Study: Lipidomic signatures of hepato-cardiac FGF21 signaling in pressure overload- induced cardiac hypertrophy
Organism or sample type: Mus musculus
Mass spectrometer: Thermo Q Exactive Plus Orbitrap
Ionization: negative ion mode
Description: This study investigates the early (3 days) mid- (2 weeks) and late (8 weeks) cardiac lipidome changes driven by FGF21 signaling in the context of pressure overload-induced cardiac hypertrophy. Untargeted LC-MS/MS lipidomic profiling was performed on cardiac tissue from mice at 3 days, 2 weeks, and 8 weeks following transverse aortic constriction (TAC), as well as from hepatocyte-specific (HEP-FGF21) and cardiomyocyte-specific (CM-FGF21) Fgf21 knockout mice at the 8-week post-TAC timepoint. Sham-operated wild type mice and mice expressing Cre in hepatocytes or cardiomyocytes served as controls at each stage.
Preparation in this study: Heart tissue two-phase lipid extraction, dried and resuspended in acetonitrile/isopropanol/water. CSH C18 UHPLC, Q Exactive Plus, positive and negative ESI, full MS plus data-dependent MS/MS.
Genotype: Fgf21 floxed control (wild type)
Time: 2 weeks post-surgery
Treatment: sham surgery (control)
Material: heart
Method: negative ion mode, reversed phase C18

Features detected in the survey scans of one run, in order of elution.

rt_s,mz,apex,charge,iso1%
66,527.3192,7.7e4,-,-
66,277.8749,8.6e4,-,-
67,200.8506,1.3e5,-,-
67,552.3317,1.1e5,-,-
68,401.8813,1.9e5,1,39
68,349.8173,6.9e4,-,-
68,322.7982,7.0e4,-,-
69,202.8564,2.5e5,-,-
69,256.9065,1.5e5,-,-
69,249.1496,9.2e4,-,-
69,197.8558,6.5e4,-,-
70,212.9971,7.2e4,-,-
71,680.3789,7.2e4,-,-
72,189.0072,8.9e4,-,-
73,222.8839,9.7e4,-,-
73,195.0065,7.0e4,-,-
74,245.0042,1.0e5,-,-
74,501.0371,9.4e4,-,-
74,455.0147,7.4e4,-,-
74,543.0464,6.8e4,-,-
74,228.9926,6.6e4,-,-
74,321.2205,2.4e5,1,16
74,481.3025,1.3e5,-,-
74,460.2842,1.2e5,-,-
74,450.3596,1.1e5,-,-
74,230.9880,9.8e4,-,-
74,212.9973,8.6e4,-,-
74,387.0271,8.3e4,-,-
74,959.6119,7.7e4,-,-
74,487.0211,7.6e4,-,-
74,527.0352,7.1e4,-,-
74,445.0121,6.9e4,-,-
74,349.0136,6.6e4,-,-
74,591.0286,6.5e4,-,-
75,608.3189,2.3e5,-,-
75,624.3526,2.1e5,1,42
75,259.0010,1.5e5,-,-
75,373.0111,1.2e5,-,-
75,1184.5943,1.1e5,-,-
75,192.9885,8.8e4,-,-
75,321.0182,8.2e4,-,-
75,533.0431,7.4e4,-,-
75,757.2339,6.9e4,-,-
75,594.3419,6.6e4,-,-
75,607.0595,6.4e4,-,-
75,425.0255,6.4e4,-,-
75,449.0070,6.4e4,-,-
76,530.3028,2.0e5,1,30
76,670.2894,1.3e5,-,-
76,643.2544,9.4e4,-,-
76,337.0299,9.2e4,-,-
76,939.6667,8.8e4,1,77
76,164.9957,8.2e4,-,-
76,503.0161,8.2e4,-,-
76,399.0105,7.7e4,-,-
76,183.0064,7.6e4,-,-
76,675.0471,7.3e4,-,-
76,539.0351,7.3e4,-,-
76,413.0059,7.0e4,-,-
76,539.9191,7.0e4,-,-
76,221.0037,6.9e4,-,-
76,301.2387,6.9e4,-,-
76,180.9907,6.6e4,-,-
76,187.9772,6.6e4,-,-
76,358.9958,6.5e4,-,-
76,188.0918,1.5e5,-,-
76,323.0138,1.4e5,-,-
76,557.3213,1.2e5,-,-
76,791.1859,1.0e5,-,-
76,561.0371,9.3e4,-,-
76,465.0182,8.5e4,-,-
76,204.9886,8.2e4,-,-
76,509.0246,7.5e4,-,-
76,367.0041,7.3e4,-,-
76,255.0262,7.1e4,-,-
76,211.0012,6.9e4,-,-
76,603.0472,6.7e4,-,-
76,451.0394,6.6e4,-,-
77,152.9957,1.5e5,-,-
77,400.3439,1.3e5,-,-
77,792.1835,1.1e5,-,-
77,340.8600,9.7e4,-,-
77,392.8387,9.0e4,-,-
77,264.1608,8.5e4,-,-
77,245.0036,7.9e4,-,-
77,365.0248,7.7e4,-,-
77,453.0187,7.5e4,-,-
77,609.3223,7.3e4,-,-
77,281.0057,7.0e4,-,-
77,612.2614,7.0e4,-,-
77,313.0123,7.0e4,-,-
77,579.0652,6.5e4,-,-
77,480.3002,2.9e5,-,-
77,197.0023,9.4e4,-,-
77,481.0129,8.9e4,-,-
77,419.0331,8.6e4,-,-
77,305.0034,8.2e4,-,-
77,369.0362,8.0e4,-,-
77,485.0248,7.8e4,-,-
77,511.0403,6.6e4,-,-
78,1061.6805,1.9e5,1,60
78,355.0204,1.5e5,-,-
78,220.8867,1.3e5,-,-
78,339.0089,1.1e5,-,-
78,437.0235,8.8e4,-,-
78,223.0194,8.5e4,-,-
78,565.0493,6.5e4,-,-
79,506.3254,1.5e5,-,-
79,218.9880,1.5e5,-,-
79,295.2281,1.3e5,-,-
79,162.9976,1.3e5,-,-
79,947.6116,1.2e5,1,55
79,463.0229,9.2e4,-,-
79,536.3002,8.9e4,-,-
79,289.0118,8.6e4,-,-
79,405.0171,8.5e4,-,-
79,497.0249,8.1e4,-,-
79,551.0336,7.5e4,-,-
79,488.3599,1.6e5,1,32
79,241.0103,1.5e5,-,-
79,314.8610,9.4e4,-,-
79,305.0233,8.6e4,-,-
79,664.3845,6.9e4,-,-
79,714.2780,6.8e4,-,-
80,390.2692,1.8e5,-,-
80,209.0036,1.2e5,-,-
80,299.2596,1.1e5,-,-
80,273.0170,1.0e5,-,-
80,245.0040,7.6e4,-,-
81,421.0122,7.0e4,-,-
82,215.8454,3.0e5,-,-
82,584.3577,2.2e5,1,30
83,562.3159,7.1e4,-,-
84,592.3629,1.8e5,1,37
84,200.8508,1.7e5,-,-
84,525.3398,9.0e4,-,-
85,450.3595,1.7e5,-,-
85,684.4103,1.3e5,1,40
85,277.8750,9.6e4,-,-
86,401.8814,2.0e5,-,-
86,287.9040,1.9e5,-,-
86,283.7818,6.5e4,-,-
86,524.3364,3.0e5,-,-
86,219.8323,1.5e5,-,-
88,402.8814,7.9e4,-,-
88,199.8638,8.4e4,-,-
88,349.8173,6.9e4,-,-
89,216.8455,6.5e4,-,-
92,220.8868,9.3e4,-,-
93,466.2944,9.7e4,-,-
93,552.3680,6.5e4,-,-
94,234.8196,7.0e4,-,-
95,256.9065,2.1e5,-,-
95,417.8764,9.7e4,-,-
95,300.7846,8.3e4,-,-
96,197.8558,8.2e4,-,-
97,401.1431,1.6e5,-,-
97,430.1459,7.0e4,-,-
99,202.8564,3.2e5,-,-
99,242.9057,9.4e4,-,-
100,161.9125,1.2e5,-,-
100,260.8991,1.2e5,-,-
102,456.8333,7.8e4,-,-
104,229.8613,1.4e5,-,-
104,359.8462,1.1e5,-,-
104,332.8274,1.6e5,-,-
105,508.3313,1.7e5,1,22
105,212.9973,9.1e4,-,-
105,397.0310,7.4e4,-,-
105,369.0361,7.1e4,-,-
105,565.0491,6.5e4,-,-
106,682.3403,3.1e5,-,-
106,652.3839,1.2e5,1,41
106,343.8534,1.0e5,-,-
106,245.0041,9.4e4,-,-
106,406.1460,9.0e4,-,-
106,671.2863,8.5e4,-,-
106,585.3524,6.8e4,-,-
106,609.0378,6.5e4,-,-
106,171.0064,6.5e4,-,-
106,558.3338,1.7e5,1,29
106,152.9957,1.1e5,-,-
106,340.8600,1.1e5,-,-
106,300.9920,9.4e4,-,-
106,433.0120,9.2e4,-,-
106,501.0365,8.1e4,-,-
106,529.0310,7.9e4,-,-
106,547.0217,7.2e4,-,-
106,583.0401,7.0e4,-,-
106,182.9864,6.8e4,-,-
106,392.8388,6.6e4,-,-
106,271.0212,6.5e4,-,-
107,283.2646,2.2e5,1,23
107,192.9280,1.9e5,-,-
107,819.2170,1.2e5,-,-
107,234.9997,1.1e5,-,-
107,401.0060,8.5e4,-,-
107,365.0250,8.1e4,-,-
107,561.0375,7.8e4,-,-
107,698.3209,7.2e4,-,-
107,303.0075,7.0e4,-,-
107,579.0282,6.8e4,-,-
107,173.0020,6.6e4,-,-
108,301.0120,8.1e4,-,-
108,385.0117,7.2e4,-,-
108,636.3502,1.5e5,1,38
108,229.0090,1.1e5,-,-
108,314.8610,9.9e4,-,-
108,505.0119,8.9e4,-,-
109,472.3648,3.3e5,1,31
109,820.2149,1.4e5,1,62
109,595.3822,1.3e5,-,-
109,683.3435,1.3e5,-,-
109,319.0027,9.4e4,-,-
109,205.0086,9.1e4,-,-
109,557.0258,8.2e4,-,-
109,289.0120,8.1e4,-,-
109,349.0135,8.0e4,-,-
109,479.0342,7.9e4,-,-
109,252.9905,7.7e4,-,-
109,248.9991,7.4e4,-,-
109,569.0243,6.8e4,-,-
109,209.0037,1.2e5,-,-
109,257.0053,1.1e5,-,-
109,395.0154,8.5e4,-,-
109,190.9928,7.4e4,-,-
109,511.0214,6.7e4,-,-
109,451.0028,6.5e4,-,-
110,255.0062,8.2e4,-,-
110,276.9917,7.2e4,-,-
110,255.0262,6.9e4,-,-
111,162.9976,8.6e4,-,-
111,629.2389,7.1e4,-,-
111,525.0193,6.5e4,-,-
111,564.3315,1.5e5,-,-
111,417.0174,8.9e4,-,-
111,481.3044,7.5e4,-,-
111,368.9998,7.3e4,-,-
112,301.9560,9.2e4,-,-
112,498.3810,7.8e4,-,-
112,601.0311,7.4e4,-,-
113,456.1617,2.6e5,1,25
113,216.8455,6.8e4,-,-
113,401.8814,2.5e5,-,-
113,570.1391,1.1e5,1,44
113,472.1562,7.3e4,-,-
115,200.8507,1.5e5,-,-
115,212.9973,7.1e4,-,-
115,219.8323,1.2e5,-,-
115,327.1277,9.3e4,-,-
115,277.8750,7.4e4,-,-
115,402.8815,6.4e4,-,-
117,351.0092,1.3e5,-,-
117,437.0236,8.9e4,-,-
118,383.0156,9.7e4,-,-
119,291.0076,1.3e5,-,-
119,333.0188,8.0e4,-,-
119,483.0090,6.5e4,-,-
119,429.1957,1.8e5,-,-
119,273.0170,1.1e5,-,-
119,503.1556,8.7e4,-,-
119,391.0025,6.7e4,-,-
120,160.9727,1.8e5,-,-
120,241.0103,1.5e5,-,-
120,529.1209,1.1e5,-,-
120,668.5372,1.1e5,-,-
120,419.0330,9.4e4,-,-
120,212.9973,9.0e4,-,-
120,497.0248,7.8e4,-,-
120,423.0086,7.5e4,-,-
120,543.0468,6.8e4,-,-
121,486.1934,2.1e5,1,22
121,186.9979,9.9e4,-,-
121,469.0297,9.3e4,-,-
121,451.0392,7.0e4,-,-
121,483.0457,6.7e4,-,-
121,156.9799,2.4e5,-,-
121,337.0301,9.7e4,-,-
121,267.0065,8.6e4,-,-
121,500.1562,8.1e4,-,-
121,412.1929,7.6e4,-,-
121,399.0268,6.7e4,-,-
122,667.5334,1.7e5,-,-
122,387.0269,1.1e5,-,-
122,197.0024,9.8e4,-,-
122,245.0043,7.8e4,-,-
122,519.0272,7.3e4,-,-
122,611.0343,7.2e4,-,-
122,335.0143,6.5e4,-,-
122,355.0204,1.4e5,-,-
122,230.9883,9.9e4,-,-
122,427.0215,6.5e4,-,-
123,403.1590,2.0e5,1,18
123,305.0233,8.2e4,-,-
123,712.4420,7.9e4,-,-
123,154.9913,7.3e4,-,-
123,413.0062,7.3e4,-,-
124,415.0216,8.8e4,-,-
124,373.0111,1.2e5,-,-
124,447.0278,9.6e4,-,-
124,230.9884,8.9e4,-,-
124,308.9982,7.3e4,-,-
124,303.2335,6.7e4,-,-
124,349.0139,6.5e4,-,-
128,219.8323,1.1e5,-,-
130,554.3836,1.0e5,-,-
130,215.8454,2.4e5,-,-
130,429.1745,1.2e5,-,-
130,277.8750,6.7e4,-,-
131,402.8815,6.8e4,-,-
132,212.9974,6.7e4,-,-
133,401.8814,1.7e5,-,-
133,408.1617,1.4e5,1,26
133,624.3892,6.7e4,-,-
133,158.8920,6.6e4,-,-
135,201.9400,6.5e4,-,-
135,494.3261,7.3e4,-,-
137,417.8765,8.8e4,1,40
138,466.3309,8.5e4,1,32
142,300.7846,9.2e4,-,-
150,220.8869,9.8e4,-,-
151,197.8559,9.3e4,-,-
152,234.8197,1.0e5,-,-
158,200.8510,1.8e5,-,-
160,287.9040,1.4e5,-,-
160,622.4098,8.0e4,-,-
161,256.9554,6.9e4,-,-
162,229.8613,9.0e4,-,-
164,173.9252,1.0e5,-,-
168,446.8045,7.1e4,-,-
169,220.8869,9.7e4,-,-
171,456.8333,1.0e5,-,-
171,498.1390,7.9e4,-,-
171,356.1617,9.0e4,-,-
172,400.1565,6.5e4,-,-
172,384.1618,2.3e5,1,20
174,355.0204,1.3e5,-,-
174,212.9973,1.0e5,-,-
174,262.9952,1.0e5,-,-
174,337.0299,9.8e4,-,-
174,223.0195,7.4e4,-,-
174,565.0488,6.9e4,-,-
174,449.0237,6.6e4,-,-
175,245.0042,8.7e4,-,-
175,319.0027,8.2e4,-,-
175,497.0248,7.7e4,-,-
175,429.0370,7.0e4,-,-
175,260.8991,2.4e5,-,-
175,387.0269,1.1e5,-,-
175,433.0121,9.3e4,-,-
175,230.9882,8.4e4,-,-
175,579.0280,7.5e4,-,-
176,199.8638,1.6e5,-,-
176,202.8583,1.1e5,-,-
176,415.0215,9.3e4,-,-
176,193.0861,6.7e4,-,-
176,611.0340,6.7e4,-,-
177,340.9408,8.5e4,-,-
177,561.0372,8.4e4,-,-
177,455.0143,8.0e4,-,-
177,469.0298,7.6e4,-,-
177,535.1817,6.5e4,-,-
178,455.2326,3.0e5,1,21
178,514.2244,2.4e5,1,25
178,340.8602,1.3e5,-,-
178,491.7839,1.2e5,-,-
178,243.9530,9.9e4,-,-
178,519.1865,9.0e4,-,-
178,440.2243,7.5e4,-,-
179,843.4907,2.1e5,1,42
179,722.5999,1.9e5,-,-
179,343.8535,1.8e5,-,-
179,403.3071,1.8e5,-,-
179,490.7864,1.6e5,-,-
179,531.1867,1.5e5,-,-
179,314.8610,1.5e5,-,-
179,841.4906,1.5e5,1,76
179,297.1532,1.4e5,-,-
179,529.1853,1.2e5,-,-
179,525.1880,1.1e5,-,-
179,837.4914,1.1e5,-,-
179,530.1875,9.3e4,-,-
179,183.9162,8.3e4,-,-
179,757.0852,7.7e4,-,-
179,313.8632,7.7e4,-,-
179,311.1637,7.3e4,-,-
179,339.2006,2.1e5,1,19
179,332.8274,1.9e5,-,-
179,780.5223,1.8e5,1,53
179,528.1872,1.3e5,-,-
179,840.4914,1.3e5,-,-
179,331.8294,9.4e4,-,-
179,489.7886,9.4e4,-,-
179,365.0249,8.6e4,-,-
179,265.1481,8.3e4,-,-
179,298.8658,7.0e4,-,-
179,633.0371,7.0e4,-,-
179,533.1888,6.8e4,-,-
179,479.0339,6.6e4,-,-
179,543.0468,6.5e4,-,-
